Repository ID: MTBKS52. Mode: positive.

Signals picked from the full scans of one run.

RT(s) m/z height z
692 527.235 1.3e2 -
692 335.255 9.2e1 -
692 505.248 7.6e1 -
692 469.228 1.6e2 -
692 488.242 7.8e1 -
693 479.288 2.4e2 1
694 542.318 1.2e2 -
695 542.312 1.4e2 -
695 520.328 2.3e3 1
696 579.285 1.2e2 -
698 537.296 2.7e2 -
700 353.265 2.8e2 -
700 538.304 9.0e1 -
708 522.279 1.4e2 1
714 489.260 1.0e2 -
716 496.335 1.0e2 1
718 335.261 8.4e1 -
725 313.233 1.1e2 -
726 401.283 2.1e2 1
726 445.312 1.3e2 -
727 357.258 2.0e2 1
727 335.275 1.0e2 -
731 454.289 1.7e2 -
731 579.283 8.5e1 -
734 496.332 6.2e2 1
754 522.348 3.4e2 1
783 895.484 7.9e1 -
815 311.254 9.3e1 -
824 139.986 8.4e1 -
851 279.227 8.8e1 -
855 711.457 3.9e2 1
855 335.254 1.0e2 -
855 733.438 1.2e3 1
855 531.395 6.2e2 1
855 549.407 3.0e2 1
855 497.304 1.7e2 1
855 384.188 1.5e2 2
855 728.486 1.3e2 1
855 739.411 8.7e1 2
855 385.189 7.7e1 -
858 712.453 1.4e2 -
858 813.384 7.8e1 -
859 617.412 1.5e2 1
859 615.397 8.0e1 -
860 600.408 3.2e2 1
860 599.400 1.8e2 -
860 617.405 1.4e2 1
860 616.407 1.4e2 -
860 634.411 8.2e1 -
869 448.249 7.8e1 -
870 466.259 7.7e1 -
871 539.185 1.1e2 -
871 311.255 8.4e1 -
872 505.246 2.5e2 1
872 465.254 2.9e2 -
873 311.250 7.8e1 -
874 447.244 2.9e2 -
875 466.261 8.3e1 -
881 637.297 1.1e2 -
883 731.427 9.5e1 1
887 139.988 7.9e1 -
893 282.275 9.5e1 -
897 143.955 9.3e1 -
907 735.454 2.0e2 1
908 139.986 1.9e2 -
908 182.962 8.3e1 -
910 111.518 1.3e2 -
910 111.014 7.5e2 -
910 100.506 2.0e2 -
911 112.013 4.0e2 -
911 141.981 1.0e2 -
912 113.013 8.8e1 -
914 140.991 9.3e1 -
915 143.958 1.3e2 -
915 552.538 8.7e1 -
917 143.958 1.2e2 -
917 140.992 8.6e1 -
918 184.983 1.3e2 -
918 112.515 8.1e1 -
919 578.552 8.3e1 1
920 141.982 9.5e1 -
920 593.266 4.0e2 -
921 576.539 7.8e1 -
921 427.294 7.7e1 -
923 550.524 9.0e1 -
923 552.545 8.7e1 -
924 562.525 8.6e1 -
924 510.494 7.9e1 -
925 141.978 8.4e1 -
926 574.527 7.7e1 -
927 576.534 9.2e1 -
928 522.498 8.8e1 -
930 540.540 8.2e1 1
930 578.558 9.3e1 1
932 562.519 9.1e1 -
932 566.551 1.1e2 -
932 526.524 7.7e1 -
932 522.500 7.6e1 -
933 608.601 8.6e1 -
933 522.489 8.2e1 -
933 550.530 1.0e2 1
934 799.520 1.2e2 -
934 562.526 1.1e2 -
934 604.571 8.0e1 -
936 538.526 1.1e2 1
937 406.322 3.0e2 1
937 600.410 1.0e2 -
937 384.339 7.9e1 -
937 624.632 7.7e1 -
938 540.535 7.9e1 1
939 782.560 9.2e1 -
940 568.566 7.9e1 -
941 590.557 1.0e2 -
941 548.511 9.0e1 -
942 338.337 2.8e2 1
942 406.324 4.6e2 1
942 571.391 1.9e2 -
942 384.342 8.7e1 -
944 620.603 9.4e1 1
945 604.577 1.1e2 1
946 552.540 1.2e2 -
946 562.529 1.1e2 -
946 524.509 9.4e1 -
946 622.613 9.0e1 -
947 564.541 1.3e2 -
948 550.525 1.1e2 -
948 554.557 1.0e2 -
948 590.552 9.6e1 -
948 588.541 9.5e1 -
949 592.569 1.1e2 -
949 548.513 9.5e1 -
949 395.215 9.0e1 -
949 582.578 8.2e1 -
950 782.562 1.1e2 -
950 538.525 1.1e2 1
950 608.600 9.6e1 -
950 522.496 7.8e1 -
951 937.572 2.8e2 -
952 592.575 1.3e2 -
952 602.557 8.1e1 -
953 938.578 1.5e2 1
953 711.452 1.4e2 -
954 782.554 9.4e1 -
954 596.606 8.3e1 -
954 630.584 7.7e1 -
955 576.541 1.0e2 -
955 338.336 7.9e1 -
956 562.522 9.1e1 -
957 566.556 1.4e2 -
957 590.553 1.1e2 -
957 602.557 8.6e1 -
957 578.557 1.3e2 -
957 536.508 1.1e2 -
958 592.570 1.3e2 -
958 813.502 2.4e2 1
958 552.544 1.2e2 -
959 284.291 3.2e2 1
959 522.496 8.0e1 1
959 524.510 9.9e1 1
960 144.981 8.8e1 -
960 782.563 8.4e1 -
960 616.574 9.0e1 -
962 624.625 8.6e1 -
962 599.397 7.7e1 -
962 590.558 1.2e2 1
962 616.564 8.2e1 -
963 536.511 9.3e1 -
963 634.616 9.2e1 -
963 610.605 7.7e1 -
964 310.297 1.4e3 -
964 311.307 4.7e2 1
964 538.525 1.1e2 -
964 568.571 1.0e2 -
964 588.539 7.7e1 -
965 552.537 1.2e2 -
966 636.632 9.1e1 1
966 540.544 8.0e1 -
967 548.507 8.1e1 -
968 580.571 1.4e2 1
968 620.602 1.2e2 -
969 648.633 8.8e1 -
969 622.617 9.9e1 -
969 406.323 8.1e1 -
970 564.541 1.1e2 -
970 590.547 9.1e1 -
970 524.511 8.8e1 1
970 604.570 1.1e2 -
970 618.585 1.0e2 -
970 632.603 9.6e1 -
970 660.630 8.1e1 1
971 622.610 8.8e1 -
972 336.319 6.2e2 1
972 554.556 1.0e2 -
972 582.585 1.0e2 -
972 338.334 8.0e1 -
973 580.566 1.3e2 -
973 606.587 1.2e2 -
973 638.639 7.7e1 -
974 644.601 7.7e1 -
974 226.946 8.6e1 -
974 646.618 8.3e1 -
975 648.626 9.6e1 -
975 590.561 1.0e2 -
975 596.597 8.2e1 -
975 616.567 7.9e1 -
976 608.601 1.2e2 -
976 562.524 8.1e1 -
977 590.554 1.0e2 1
978 552.543 1.0e2 -
978 592.571 1.2e2 1
978 634.617 9.7e1 -
979 604.569 1.0e2 -
979 636.626 8.1e1 -
979 602.554 7.7e1 1
981 607.286 1.3e2 1
981 606.585 1.3e2 -
982 576.540 1.1e2 -
983 580.573 1.2e2 1
983 552.543 1.0e2 -
983 566.554 9.9e1 -
983 574.528 7.9e1 -
984 594.586 1.4e2 -
984 554.556 8.9e1 -
985 636.635 9.1e1 -
986 538.526 9.8e1 -
986 157.082 7.6e1 -
987 576.535 9.8e1 -
987 582.583 8.3e1 -
989 580.568 1.2e2 -
989 594.590 1.1e2 1
989 596.601 8.5e1 -
991 813.501 1.3e2 1
991 634.624 9.1e1 -
991 592.570 1.2e2 1
991 594.581 1.1e2 1
992 650.650 8.0e1 -
992 590.548 1.0e2 -
992 648.637 9.0e1 -
993 578.555 1.0e2 -
993 144.980 7.7e1 -
996 582.593 8.6e1 -
998 101.069 1.4e2 -
998 580.577 1.0e2 -
998 594.591 1.1e2 -
1000 610.179 1.7e2 -
1000 144.983 7.7e1 -
1001 413.256 1.6e3 -
1001 414.265 5.3e2 -
1001 391.280 3.8e2 1
1001 803.533 3.1e2 1
1001 149.021 9.0e1 -
1001 611.177 9.0e1 -
1002 612.175 7.7e1 -
1002 568.569 8.0e1 -
1003 393.292 4.7e2 1
1003 430.906 7.8e1 -
1003 648.639 7.7e1 -
1003 634.614 8.9e1 -
1004 604.569 1.0e2 -
1004 632.608 8.1e1 -
1006 554.556 7.6e1 -
1007 636.628 8.8e1 -
1007 226.950 1.4e2 -
1007 568.566 9.0e1 -
1007 622.618 8.7e1 -
1008 578.558 1.0e2 -
1008 582.584 8.3e1 -
1009 634.623 8.4e1 -
1009 620.600 1.1e2 -
1009 576.538 7.9e1 -
1010 594.584 1.1e2 -
1010 646.616 7.8e1 -
1011 593.567 7.9e1 -
1011 596.603 9.0e1 -
1012 610.615 7.6e1 -
1014 610.607 8.9e1 1
1014 632.596 8.6e1 -
1014 541.115 4.4e2 1
1014 393.293 3.3e2 1
1014 550.175 2.1e2 1
1014 539.152 1.2e2 1
1014 594.590 1.1e2 -
1015 536.157 7.1e2 1
1016 620.612 1.1e2 -
1016 158.962 9.4e1 -
1016 566.549 9.8e1 -
1016 430.911 8.8e1 -
1017 554.547 8.3e1 -
1017 226.952 1.5e2 -
1018 592.575 1.2e2 -
1018 590.549 9.2e1 -
1018 568.569 8.3e1 -
1019 650.651 8.3e1 -
1019 550.523 8.1e1 -
1020 957.543 2.7e2 1
1020 144.982 7.8e1 -
1021 675.664 2.7e3 1
1021 338.871 1.6e3 -
1021 340.370 1.1e3 -
1021 339.133 9.0e2 -
1021 340.027 7.7e2 -
1021 321.309 7.0e2 1
1021 338.771 5.6e2 -
1021 339.881 5.1e2 -
1021 340.777 4.6e2 -
1021 339.650 3.5e2 -
1021 406.320 3.1e2 -
1021 340.266 2.0e2 -
1021 360.325 1.9e2 -
1021 341.150 1.8e2 -
1021 339.508 1.6e2 -
1021 303.301 9.5e1 -
1021 698.649 8.7e1 -
1022 250.173 5.3e2 -
1022 954.602 3.4e2 1
1022 360.321 1.9e2 1
1022 228.192 1.6e2 -
1022 975.549 8.4e1 1
1022 649.631 7.8e1 -
1022 959.561 3.9e3 1
1022 312.322 3.4e2 -
1022 963.547 7.9e1 -
1023 1027.546 4.3e2 1
1023 662.647 8.2e1 -
1024 933.506 3.6e2 1
1024 893.480 2.6e2 1
1024 1095.534 8.9e1 -
1024 893.475 2.5e2 1
1024 853.447 2.0e2 1
1024 664.654 9.8e1 1
1024 562.529 8.2e1 -
1025 552.539 1.1e2 -
1025 616.570 9.9e1 -
1025 652.656 8.8e1 -
1025 644.597 8.5e1 -
1026 648.628 1.2e2 -
1026 619.589 9.9e1 -
1026 413.267 9.0e1 -
1026 580.570 1.5e2 -
1026 550.524 1.0e2 -
1026 624.630 9.4e1 -
1027 578.555 1.5e2 -
1027 660.630 1.0e2 -
1027 554.551 8.8e1 -
1027 607.589 7.9e1 -
1027 588.536 7.7e1 -
1027 564.538 1.5e2 -
1027 632.601 1.3e2 1
1027 536.510 9.8e1 -
1027 562.523 9.5e1 1
1027 676.659 9.0e1 -
1027 672.632 8.0e1 -
1028 594.585 1.6e2 1
1028 634.614 1.3e2 -
1028 582.584 1.2e2 -
1028 666.662 8.0e1 -
1028 608.600 1.4e2 -
1028 596.597 1.2e2 -
1028 540.534 8.7e1 -
1028 619.579 8.5e1 -
1029 630.585 9.6e1 -
1029 568.571 1.1e2 -
1029 674.642 8.9e1 -
1030 592.572 1.6e2 1
1030 636.627 1.4e2 -
1030 548.506 8.5e1 -
1030 620.601 1.5e2 1
1030 552.539 1.3e2 -
1030 540.543 8.8e1 -
1030 524.513 8.5e1 -
1030 602.560 8.4e1 -
1031 648.632 1.2e2 -
1031 606.588 1.6e2 -
1031 566.556 1.3e2 1
1031 595.585 8.0e1 -
1032 650.646 1.2e2 -
1032 588.548 8.8e1 -
1033 538.526 1.1e2 -
1033 602.556 9.9e1 -
1033 607.585 7.7e1 -
1034 604.570 1.3e2 -
1034 590.555 1.2e2 -
1034 795.497 9.0e1 -
1034 618.586 1.2e2 -
1034 610.612 1.2e2 -
1034 422.331 7.6e1 -
1035 662.646 1.1e2 -
1035 554.557 9.3e1 -
1036 588.537 9.7e1 -
1036 644.601 9.2e1 -
1036 701.408 8.9e1 1
1036 694.487 6.0e2 1
1036 763.507 5.8e2 -
1036 708.500 5.4e2 1
1036 764.519 4.6e2 1
1036 663.445 4.2e2 1
1036 742.487 4.1e2 1
1036 750.514 2.4e2 1
1037 685.425 1.6e3 1
1037 618.581 1.1e2 -
